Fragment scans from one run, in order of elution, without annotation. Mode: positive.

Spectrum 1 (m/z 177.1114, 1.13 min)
| m/z | rel. int. |
|---|---|
| 97.9948 | 8 |
| 99.9904 | 9 |
| 101.0039 | 26 |
| 106.9999 | 32 |
| 107.9990 | 9 |
| 116.0046 | 100 |
| 117.0023 | 24 |
| 125.0102 | 28 |
| 130.0664 | 9 |
| 137.0016 | 21 |
| 140.0109 | 9 |
| 146.0068 | 68 |
| 147.0043 | 15 |
| 158.0968 | 14 |

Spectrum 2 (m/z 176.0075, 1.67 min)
| m/z | rel. int. |
|---|---|
| 99.9880 | 8 |
| 101.0005 | 6 |
| 107.0009 | 28 |
| 108.9974 | 5 |
| 116.0052 | 100 |
| 117.0030 | 10 |
| 118.0009 | 9 |
| 125.0112 | 38 |
| 132.0410 | 7 |
| 137.0014 | 18 |
| 138.0009 | 9 |
| 146.0069 | 74 |
| 147.0074 | 12 |
| 148.0076 | 8 |

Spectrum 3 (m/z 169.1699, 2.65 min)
| m/z | rel. int. |
|---|---|
| 115.0547 | 8 |
| 142.0623 | 8 |
| 152.1399 | 10 |
| 167.0583 | 5 |
| 169.1697 | 100 |

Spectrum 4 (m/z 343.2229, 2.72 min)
| m/z | rel. int. |
|---|---|
| 105.0701 | 10 |
| 111.0536 | 8 |
| 139.0486 | 6 |
| 153.0324 | 7 |
| 176.0963 | 6 |
| 183.1117 | 10 |
| 185.1660 | 8 |
| 193.0961 | 7 |
| 209.1277 | 10 |
| 217.0988 | 7 |
| 225.1237 | 26 |
| 255.1324 | 26 |
| 341.1704 | 12 |
| 343.2229 | 100 |

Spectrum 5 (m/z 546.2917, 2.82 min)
| m/z | rel. int. |
|---|---|
| 181.1326 | 30 |
| 224.1399 | 16 |
| 270.1440 | 70 |
| 271.1476 | 11 |
| 361.2236 | 11 |
| 383.2283 | 12 |
| 387.2017 | 12 |
| 389.2183 | 31 |
| 390.2171 | 13 |
| 415.1956 | 20 |
| 433.2038 | 24 |
| 518.2910 | 11 |
| 544.2844 | 12 |
| 546.2904 | 100 |

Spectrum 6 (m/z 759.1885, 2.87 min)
| m/z | rel. int. |
|---|---|
| 140.0518 | 8 |
| 146.0587 | 8 |
| 276.1234 | 8 |
| 359.1548 | 8 |
| 518.1335 | 8 |
| 563.1465 | 6 |
| 613.1293 | 7 |
| 637.1862 | 6 |
| 639.1837 | 6 |
| 665.1726 | 9 |
| 681.1292 | 9 |
| 686.1575 | 6 |
| 741.3248 | 6 |
| 759.1886 | 100 |

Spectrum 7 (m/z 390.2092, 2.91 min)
| m/z | rel. int. |
|---|---|
| 97.0102 | 4 |
| 105.0695 | 4 |
| 117.0703 | 3 |
| 131.0837 | 2 |
| 140.0525 | 3 |
| 145.1024 | 2 |
| 166.0684 | 2 |
| 344.2040 | 6 |
| 358.2201 | 28 |
| 360.1990 | 2 |
| 374.2160 | 3 |
| 376.2316 | 100 |
| 376.2820 | 3 |
| 390.2099 | 8 |

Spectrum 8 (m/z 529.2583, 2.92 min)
| m/z | rel. int. |
|---|---|
| 105.0369 | 14 |
| 105.0704 | 17 |
| 137.0448 | 8 |
| 139.1220 | 12 |
| 145.0987 | 8 |
| 163.0618 | 8 |
| 178.0686 | 10 |
| 229.1327 | 9 |
| 253.1699 | 8 |
| 257.1289 | 18 |
| 277.1383 | 10 |
| 465.2609 | 9 |
| 513.2787 | 9 |
| 529.2579 | 100 |

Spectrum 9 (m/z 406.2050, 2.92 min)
| m/z | rel. int. |
|---|---|
| 97.0092 | 11 |
| 105.0705 | 20 |
| 166.0679 | 13 |
| 178.0682 | 17 |
| 358.1824 | 17 |
| 372.2353 | 51 |
| 373.2388 | 15 |
| 374.2170 | 14 |
| 390.2064 | 32 |
| 390.2446 | 100 |
| 391.2165 | 10 |
| 391.2493 | 20 |
| 392.2224 | 11 |
| 406.2047 | 36 |

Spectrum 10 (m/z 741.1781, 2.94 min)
| m/z | rel. int. |
|---|---|
| 263.1430 | 5 |
| 283.1791 | 4 |
| 527.2496 | 4 |
| 540.2661 | 4 |
| 589.1631 | 5 |
| 595.1171 | 8 |
| 596.1180 | 5 |
| 597.1262 | 5 |
| 662.1892 | 8 |
| 665.1887 | 7 |
| 666.1925 | 4 |
| 677.2012 | 4 |
| 723.1685 | 4 |
| 741.1782 | 100 |

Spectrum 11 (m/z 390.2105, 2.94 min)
| m/z | rel. int. |
|---|---|
| 97.0102 | 3 |
| 105.0700 | 7 |
| 117.0701 | 4 |
| 119.0849 | 4 |
| 131.0848 | 3 |
| 139.0570 | 3 |
| 140.0524 | 4 |
| 152.0527 | 3 |
| 344.2054 | 6 |
| 358.2207 | 23 |
| 360.1987 | 3 |
| 374.2128 | 3 |
| 376.2315 | 100 |
| 390.2110 | 18 |

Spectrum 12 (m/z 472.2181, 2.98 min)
| m/z | rel. int. |
|---|---|
| 97.0106 | 4 |
| 138.0365 | 7 |
| 140.0531 | 6 |
| 153.0596 | 8 |
| 166.0688 | 26 |
| 180.0842 | 5 |
| 181.0922 | 6 |
| 195.1096 | 4 |
| 376.2299 | 20 |
| 406.2020 | 7 |
| 452.2228 | 5 |
| 469.2186 | 9 |
| 470.2215 | 8 |
| 472.2191 | 100 |

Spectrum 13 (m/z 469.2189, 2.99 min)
| m/z | rel. int. |
|---|---|
| 138.0381 | 19 |
| 140.0519 | 19 |
| 143.0837 | 16 |
| 153.0599 | 25 |
| 166.0684 | 98 |
| 178.0688 | 19 |
| 180.0848 | 31 |
| 181.0925 | 40 |
| 194.0988 | 21 |
| 342.1180 | 38 |
| 376.2306 | 59 |
| 406.2010 | 16 |
| 467.2366 | 21 |
| 469.2188 | 100 |

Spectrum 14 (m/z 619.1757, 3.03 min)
| m/z | rel. int. |
|---|---|
| 528.1446 | 3 |
| 529.1440 | 14 |
| 530.1469 | 6 |
| 531.1232 | 6 |
| 532.1339 | 8 |
| 533.1309 | 3 |
| 540.0120 | 4 |
| 542.1506 | 3 |
| 601.1606 | 5 |
| 602.1669 | 3 |
| 604.3058 | 4 |
| 617.1668 | 4 |
| 617.3041 | 3 |
| 619.1754 | 100 |

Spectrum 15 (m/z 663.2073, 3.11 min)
| m/z | rel. int. |
|---|---|
| 473.1535 | 10 |
| 517.1461 | 54 |
| 518.1483 | 28 |
| 519.1510 | 6 |
| 544.1669 | 5 |
| 545.1745 | 9 |
| 575.1492 | 6 |
| 587.1855 | 9 |
| 590.1716 | 22 |
| 591.1764 | 7 |
| 604.1857 | 8 |
| 613.1651 | 4 |
| 645.1907 | 8 |
| 663.2058 | 100 |

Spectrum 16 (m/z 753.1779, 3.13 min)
| m/z | rel. int. |
|---|---|
| 542.1513 | 4 |
| 543.1225 | 16 |
| 544.1234 | 7 |
| 554.1492 | 23 |
| 555.1547 | 12 |
| 556.1295 | 8 |
| 570.1437 | 5 |
| 572.1575 | 4 |
| 576.1572 | 6 |
| 588.1507 | 5 |
| 615.1456 | 12 |
| 675.1631 | 100 |
| 676.1669 | 41 |
| 677.1731 | 12 |

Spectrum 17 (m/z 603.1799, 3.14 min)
| m/z | rel. int. |
|---|---|
| 486.1607 | 8 |
| 487.1635 | 2 |
| 500.1400 | 2 |
| 501.1119 | 8 |
| 502.1135 | 3 |
| 503.1182 | 2 |
| 504.1361 | 5 |
| 505.1354 | 2 |
| 515.1270 | 13 |
| 516.1270 | 2 |
| 529.1418 | 3 |
| 530.1490 | 4 |
| 531.1524 | 1 |
| 603.1808 | 100 |

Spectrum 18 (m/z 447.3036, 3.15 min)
| m/z | rel. int. |
|---|---|
| 122.0953 | 8 |
| 161.1059 | 4 |
| 163.1229 | 31 |
| 164.1244 | 5 |
| 165.1377 | 13 |
| 203.1534 | 20 |
| 204.1592 | 12 |
| 205.1648 | 5 |
| 353.2932 | 9 |
| 369.2908 | 5 |
| 383.3057 | 88 |
| 384.3081 | 30 |
| 385.3126 | 5 |
| 447.3044 | 100 |

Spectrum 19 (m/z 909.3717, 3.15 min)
| m/z | rel. int. |
|---|---|
| 142.0854 | 21 |
| 170.0809 | 26 |
| 174.1275 | 10 |
| 188.0936 | 10 |
| 191.1012 | 9 |
| 231.0400 | 12 |
| 275.1739 | 21 |
| 284.1391 | 12 |
| 315.1949 | 15 |
| 316.1931 | 11 |
| 353.1689 | 18 |
| 603.1796 | 100 |
| 604.1815 | 36 |
| 909.3721 | 46 |

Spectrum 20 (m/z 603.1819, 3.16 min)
| m/z | rel. int. |
|---|---|
| 472.1450 | 2 |
| 486.1615 | 9 |
| 487.1646 | 3 |
| 500.1407 | 2 |
| 501.1120 | 11 |
| 502.1139 | 3 |
| 504.1363 | 6 |
| 505.1400 | 2 |
| 515.1277 | 11 |
| 516.1304 | 4 |
| 529.1428 | 2 |
| 530.1501 | 4 |
| 531.1512 | 2 |
| 603.1813 | 100 |

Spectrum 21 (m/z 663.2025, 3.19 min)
| m/z | rel. int. |
|---|---|
| 473.1522 | 3 |
| 517.1432 | 18 |
| 518.1472 | 7 |
| 519.1494 | 2 |
| 529.1426 | 3 |
| 545.1714 | 3 |
| 587.1846 | 3 |
| 590.1703 | 5 |
| 602.1714 | 21 |
| 603.1759 | 9 |
| 604.1803 | 3 |
| 645.1870 | 2 |
| 661.1857 | 36 |
| 663.2016 | 100 |

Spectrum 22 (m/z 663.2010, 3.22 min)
| m/z | rel. int. |
|---|---|
| 473.1507 | 4 |
| 517.1420 | 21 |
| 518.1476 | 8 |
| 529.1393 | 4 |
| 544.1669 | 2 |
| 545.1694 | 2 |
| 587.1826 | 2 |
| 590.1741 | 6 |
| 591.1725 | 3 |
| 602.1712 | 18 |
| 603.1727 | 7 |
| 604.1829 | 4 |
| 661.1840 | 24 |
| 663.2015 | 100 |

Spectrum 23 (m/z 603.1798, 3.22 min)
| m/z | rel. int. |
|---|---|
| 472.1383 | 4 |
| 473.1537 | 40 |
| 474.1558 | 11 |
| 486.1589 | 6 |
| 501.1120 | 11 |
| 502.1101 | 5 |
| 504.1321 | 6 |
| 515.1281 | 11 |
| 516.1328 | 7 |
| 530.1445 | 5 |
| 532.1569 | 5 |
| 600.2910 | 5 |
| 601.2986 | 29 |
| 603.1796 | 100 |

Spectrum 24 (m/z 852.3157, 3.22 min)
| m/z | rel. int. |
|---|---|
| 176.1071 | 6 |
| 226.0900 | 7 |
| 353.1708 | 6 |
| 517.1402 | 4 |
| 518.1498 | 2 |
| 590.1747 | 2 |
| 602.1730 | 13 |
| 603.1732 | 6 |
| 627.3309 | 3 |
| 661.1849 | 56 |
| 662.1882 | 24 |
| 663.1999 | 100 |
| 664.2021 | 32 |
| 665.2051 | 7 |

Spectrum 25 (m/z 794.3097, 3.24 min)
| m/z | rel. int. |
|---|---|
| 257.1282 | 5 |
| 356.1794 | 4 |
| 448.1839 | 3 |
| 486.1561 | 6 |
| 508.5274 | 4 |
| 530.1506 | 5 |
| 543.1209 | 4 |
| 554.1490 | 4 |
| 603.1804 | 100 |
| 604.1810 | 41 |
| 605.1893 | 26 |
| 606.1920 | 11 |
| 778.2460 | 5 |
| 779.2354 | 6 |

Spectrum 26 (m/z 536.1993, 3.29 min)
| m/z | rel. int. |
|---|---|
| 107.0851 | 4 |
| 134.0944 | 4 |
| 138.0399 | 4 |
| 144.0764 | 4 |
| 153.0606 | 4 |
| 156.0883 | 4 |
| 162.0590 | 6 |
| 168.0480 | 100 |
| 169.0537 | 6 |
| 170.0432 | 9 |
| 184.0379 | 4 |
| 301.1566 | 5 |
| 377.2338 | 4 |
| 536.1997 | 33 |

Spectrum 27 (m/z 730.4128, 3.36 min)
| m/z | rel. int. |
|---|---|
| 120.0828 | 4 |
| 134.0952 | 4 |
| 203.1511 | 2 |
| 302.1486 | 3 |
| 346.1897 | 3 |
| 352.2280 | 2 |
| 380.2198 | 3 |
| 423.2635 | 5 |
| 451.2482 | 3 |
| 457.2348 | 4 |
| 542.2746 | 3 |
| 627.3367 | 3 |
| 728.3951 | 3 |
| 730.4136 | 100 |

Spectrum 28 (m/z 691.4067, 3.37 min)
| m/z | rel. int. |
|---|---|
| 134.0970 | 100 |
| 135.0994 | 16 |
| 151.1472 | 21 |
| 152.1504 | 9 |
| 232.0958 | 15 |
| 330.2434 | 25 |
| 331.2405 | 12 |
| 358.2386 | 86 |
| 359.2438 | 37 |
| 514.3224 | 15 |
| 617.1943 | 43 |
| 618.2026 | 14 |
| 689.3267 | 11 |
| 691.4037 | 42 |

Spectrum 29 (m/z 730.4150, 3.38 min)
| m/z | rel. int. |
|---|---|
| 170.0789 | 3 |
| 302.1158 | 3 |
| 302.1474 | 5 |
| 370.1966 | 3 |
| 373.1846 | 5 |
| 375.1957 | 2 |
| 380.2206 | 8 |
| 381.2330 | 4 |
| 383.1701 | 4 |
| 423.2591 | 4 |
| 424.2621 | 3 |
| 653.1998 | 3 |
| 728.3074 | 4 |
| 730.4138 | 100 |

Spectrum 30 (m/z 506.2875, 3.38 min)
| m/z | rel. int. |
|---|---|
| 105.0354 | 14 |
| 105.0693 | 11 |
| 122.0928 | 9 |
| 132.0477 | 8 |
| 139.1225 | 11 |
| 148.0763 | 8 |
| 148.1139 | 8 |
| 153.0589 | 8 |
| 159.1134 | 8 |
| 178.0670 | 9 |
| 335.1906 | 8 |
| 442.2875 | 15 |
| 504.2168 | 9 |
| 506.2878 | 100 |

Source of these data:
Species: Cyanobacteria
MS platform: maXis
Title: Cyanobacteria Plate 32 33 34
